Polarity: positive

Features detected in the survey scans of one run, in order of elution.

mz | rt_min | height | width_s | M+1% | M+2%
781.521 | 17.48 | 5.2e1 | 2 | - | -
1567.087 | 17.48 | 4.5e1 | 2 | - | -
714.674 | 17.48 | 4.2e1 | 3 | - | -
742.486 | 17.48 | 3.1e1 | 4 | - | -
809.567 | 17.48 | 2.8e1 | 3 | - | -
103.955 | 17.48 | 2.2e1 | 19 | - | -
1040.475 | 17.49 | 2.3e1 | 6 | - | -
577.539 | 17.50 | 6.7e1 | 6 | - | -
1138.449 | 17.50 | 2.6e1 | 3 | - | -
482.455 | 17.50 | 2.6e1 | 4 | - | -
619.575 | 17.50 | 6.6e1 | 8 | - | -
534.491 | 17.50 | 6.4e1 | 6 | - | -
628.565 | 17.50 | 6.1e1 | 4 | - | -
709.504 | 17.50 | 2.9e1 | 6 | - | -
452.403 | 17.50 | 1.6e1 | 7 | - | -
553.542 | 17.51 | 6.1e1 | 8 | - | -
643.567 | 17.51 | 5.3e1 | 5 | - | -
686.640 | 17.51 | 5.2e1 | 5 | - | -
589.540 | 17.51 | 4.9e1 | 10 | - | -
598.617 | 17.51 | 4.9e1 | 5 | - | -
492.448 | 17.51 | 3.1e1 | 7 | - | -
509.477 | 17.51 | 3.0e1 | 3 | - | -
496.479 | 17.52 | 5.4e1 | 18 | - | -
586.523 | 17.52 | 5.3e1 | 3 | - | -
560.510 | 17.52 | 5.3e1 | 6 | - | -
659.624 | 17.52 | 4.9e1 | 7 | - | -
539.520 | 17.52 | 4.8e1 | 8 | - | -
520.486 | 17.52 | 4.5e1 | 6 | - | -
712.668 | 17.52 | 3.8e1 | 8 | - | -
764.530 | 17.52 | 3.3e1 | 4 | - | -
553.547 | 17.53 | 6.1e1 | 4 | - | -
704.689 | 17.53 | 5.5e1 | 6 | - | -
549.506 | 17.53 | 5.3e1 | 9 | - | -
716.693 | 17.53 | 4.9e1 | 3 | - | -
537.501 | 17.53 | 4.4e1 | 5 | - | -
556.576 | 17.53 | 4.2e1 | 5 | - | -
962.564 | 17.54 | 6.0e1 | 9 | - | -
702.679 | 17.54 | 5.8e1 | 20 | 67 | -
572.508 | 17.54 | 5.3e1 | 20 | - | -
647.610 | 17.54 | 4.9e1 | 5 | - | -
157.080 | 17.54 | 3.9e1 | 4 | - | -
718.708 | 17.54 | 3.9e1 | 5 | - | -
707.701 | 17.54 | 3.6e1 | 5 | - | -
838.818 | 17.54 | 3.2e1 | 3 | - | -
521.481 | 17.54 | 3.0e1 | 6 | - | -
526.534 | 17.55 | 6.5e1 | 4 | - | -
575.524 | 17.55 | 5.4e1 | 4 | - | -
960.588 | 17.55 | 4.0e1 | 6 | - | -
469.924 | 17.55 | 3.8e1 | 2 | - | -
535.502 | 17.55 | 3.2e1 | 6 | - | -
641.561 | 17.55 | 3.2e1 | 8 | - | -
484.485 | 17.55 | 2.7e1 | 7 | - | -
870.767 | 17.55 | 2.2e1 | 4 | - | -
756.723 | 17.55 | 1.7e1 | 7 | - | -
621.592 | 17.55 | 6.8e1 | 3 | - | -
663.645 | 17.55 | 5.7e1 | 11 | - | -
551.521 | 17.55 | 5.7e1 | 6 | - | -
631.591 | 17.55 | 5.2e1 | 6 | - | -
617.574 | 17.55 | 5.0e1 | 5 | - | -
960.569 | 17.55 | 4.3e1 | 5 | - | -
730.715 | 17.55 | 3.6e1 | 3 | - | -
545.458 | 17.55 | 3.5e1 | 4 | - | -
683.601 | 17.55 | 3.0e1 | 4 | - | -
710.634 | 17.55 | 2.7e1 | 6 | - | -
713.659 | 17.55 | 2.5e1 | 3 | - | -
483.467 | 17.55 | 2.2e1 | 4 | - | -
625.529 | 17.55 | 2.1e1 | 5 | - | -
515.879 | 17.55 | 2.0e1 | 4 | - | -
666.673 | 17.56 | 6.6e1 | 16 | - | -
686.650 | 17.56 | 5.7e1 | 10 | - | -
565.547 | 17.56 | 5.7e1 | 3 | - | -
688.674 | 17.56 | 5.4e1 | 6 | - | -
615.548 | 17.56 | 4.7e1 | 7 | - | -
684.621 | 17.56 | 4.5e1 | 6 | - | -
570.582 | 17.56 | 3.9e1 | 5 | - | -
639.660 | 17.56 | 3.6e1 | 3 | - | -
542.554 | 17.56 | 3.3e1 | 4 | - | -
186.145 | 17.56 | 2.6e1 | 6 | - | -
491.430 | 17.56 | 1.5e1 | 4 | - | -
546.489 | 17.57 | 5.5e1 | 4 | - | -
508.479 | 17.57 | 4.2e1 | 7 | - | -
673.614 | 17.57 | 3.7e1 | 5 | - | -
507.458 | 17.57 | 2.5e1 | 5 | - | -
699.646 | 17.57 | 2.2e1 | 4 | - | -
509.464 | 17.57 | 2.2e1 | 4 | - | -
1074.700 | 17.57 | 1.7e1 | 3 | - | -
486.491 | 17.57 | 1.7e1 | 4 | - | -
567.885 | 17.58 | 1.7e1 | 5 | - | -
583.590 | 17.59 | 4.7e1 | 4 | - | -
129.987 | 17.59 | 3.6e1 | 16 | - | -
605.883 | 17.59 | 2.4e1 | 3 | - | -
764.529 | 17.59 | 2.1e1 | 5 | - | -
100.110 | 17.60 | 4.8e1 | 3 | - | -
657.614 | 17.60 | 3.6e1 | 12 | - | -
105.954 | 17.60 | 2.7e1 | 8 | - | -
527.534 | 17.60 | 2.4e1 | 5 | - | -
543.449 | 17.60 | 2.1e1 | 8 | - | -
482.459 | 17.60 | 2.1e1 | 3 | - | -
516.458 | 17.60 | 1.8e1 | 5 | - | -
635.610 | 17.61 | 6.5e1 | 6 | - | -
